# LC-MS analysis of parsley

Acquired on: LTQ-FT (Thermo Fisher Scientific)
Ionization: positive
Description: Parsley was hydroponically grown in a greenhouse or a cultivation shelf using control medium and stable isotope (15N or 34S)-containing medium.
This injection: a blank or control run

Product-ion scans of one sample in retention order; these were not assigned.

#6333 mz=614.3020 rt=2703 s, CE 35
219.906 : 9.9; 265.079 : 17.1; 356.257 : 17.1; 358.353 : 7.9; 380.142 : 5.8; 467.978 : 8.4; 480.400 : 6.8; 484.237 : 12.3; 495.554 : 5.7; 525.152 : 5.8; 560.954 : 9.4; 572.730 : 20.7; 577.934 : 45.2; 593.879 : 8.9; 595.996 : 100.0; 597.105 : 27.1; 601.696 : 25.3; 604.892 : 29.6

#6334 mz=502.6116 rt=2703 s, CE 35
406.110 : 7.0; 407.448 : 16.0; 414.424 : 11.3; 446.364 : 15.7; 456.078 : 19.6; 457.180 : 21.0; 459.115 : 12.5; 460.655 : 9.4; 463.971 : 12.9; 466.203 : 26.1; 471.556 : 21.5; 472.971 : 8.1; 473.768 : 7.4; 482.257 : 5.6; 484.155 : 43.7; 485.265 : 100.0; 487.056 : 6.8; 500.523 : 9.7

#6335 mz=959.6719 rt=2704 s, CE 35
771.577 : 39.9; 775.984 : 19.4; 778.944 : 38.1; 797.923 : 6.5; 811.850 : 43.6; 819.379 : 53.0; 865.613 : 13.4; 884.953 : 7.1; 892.560 : 5.4; 935.305 : 11.7; 939.258 : 22.8; 941.055 : 100.0; 951.513 : 32.7; 956.771 : 11.1

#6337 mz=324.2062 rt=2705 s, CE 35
268.134 : 100.0

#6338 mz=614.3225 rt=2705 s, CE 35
387.992 : 26.8; 428.855 : 6.7; 451.195 : 19.0; 477.513 : 26.6; 496.209 : 8.2; 501.178 : 25.4; 504.106 : 13.7; 510.161 : 9.9; 513.933 : 13.8; 560.931 : 31.4; 568.181 : 22.7; 570.300 : 40.7; 572.262 : 59.5; 572.991 : 7.1; 578.283 : 20.7; 589.398 : 23.8; 596.736 : 100.0; 598.926 : 11.2

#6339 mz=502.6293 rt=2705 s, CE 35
265.224 : 40.6; 281.078 : 15.0; 330.038 : 46.6; 367.263 : 15.5; 370.377 : 39.8; 374.701 : 24.5; 443.170 : 52.5; 455.147 : 49.5; 456.104 : 61.2; 460.042 : 17.6; 461.032 : 82.5; 468.223 : 19.9; 483.258 : 89.6; 483.955 : 51.1; 485.328 : 100.0; 489.101 : 34.0; 493.515 : 35.7; 501.022 : 18.1

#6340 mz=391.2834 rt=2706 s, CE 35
149.037 : 100.0; 150.070 : 45.5; 166.913 : 44.5; 168.056 : 24.5; 263.214 : 5.7; 279.995 : 37.7; 311.385 : 11.4; 315.126 : 4.8; 331.804 : 18.2; 347.020 : 7.3; 351.052 : 21.5; 356.121 : 4.0; 361.652 : 8.1; 365.028 : 8.5; 374.033 : 66.7; 383.265 : 14.3

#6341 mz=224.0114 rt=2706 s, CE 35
153.042 : 10.0; 182.952 : 100.0; 200.914 : 9.0; 207.141 : 15.2; 208.111 : 6.4

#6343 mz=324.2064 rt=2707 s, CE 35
268.170 : 100.0

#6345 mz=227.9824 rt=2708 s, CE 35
186.916 : 100.0

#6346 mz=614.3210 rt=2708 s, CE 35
349.408 : 46.3; 413.967 : 13.8; 445.858 : 9.2; 452.149 : 23.0; 454.146 : 31.7; 464.407 : 30.2; 468.977 : 28.2; 517.764 : 44.2; 551.634 : 68.5; 566.307 : 64.0; 567.760 : 100.0; 570.279 : 12.3; 577.776 : 46.9; 578.576 : 13.7; 593.862 : 37.0; 595.848 : 93.6; 596.802 : 81.2; 598.214 : 7.7

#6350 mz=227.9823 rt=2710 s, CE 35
186.994 : 100.0
